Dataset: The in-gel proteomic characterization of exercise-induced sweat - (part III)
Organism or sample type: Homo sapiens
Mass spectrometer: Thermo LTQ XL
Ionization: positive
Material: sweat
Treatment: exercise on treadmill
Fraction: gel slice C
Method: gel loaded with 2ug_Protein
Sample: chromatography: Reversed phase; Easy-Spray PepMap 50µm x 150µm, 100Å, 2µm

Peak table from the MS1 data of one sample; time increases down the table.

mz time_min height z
695.998 35.64 1.4e4 -
662.341 35.77 2.6e4 -
865.439 35.77 2.2e4 -
752.392 35.77 2.0e4 -
675.296 35.91 6.7e4 2
964.473 35.91 6.1e4 -
1090.005 35.91 4.8e4 1
1088.031 35.91 4.3e4 -
675.545 35.91 3.8e4 -
720.013 35.91 3.6e4 -
1097.990 35.91 3.3e4 -
1353.584 35.91 2.9e4 -
885.425 36.05 6.8e4 -
1193.560 36.05 6.1e4 1
405.229 36.05 5.0e4 -
596.358 36.05 2.0e4 -
927.125 36.05 1.9e4 -
846.047 36.18 6.1e4 3
903.183 36.18 2.0e4 2
1006.489 36.32 5.0e4 -
762.771 36.32 4.4e4 -
762.971 36.32 3.5e4 -
856.054 36.32 3.1e4 3
903.934 36.32 1.5e4 -
857.052 36.32 1.4e4 -
715.937 36.32 1.2e4 -
1074.586 36.45 7.4e4 -
605.303 36.45 4.9e4 -
804.909 36.45 4.6e4 -
983.842 36.58 1.5e4 -
700.338 36.58 1.3e4 -
360.027 36.58 8.3e3 -
900.920 36.73 6.1e4 -
391.160 36.73 5.3e4 -
373.150 36.73 4.6e4 -
768.058 36.73 4.5e4 -
646.995 36.73 3.8e4 3
967.858 36.73 2.7e4 -
462.197 36.73 2.5e4 -
777.060 36.73 9.2e3 -
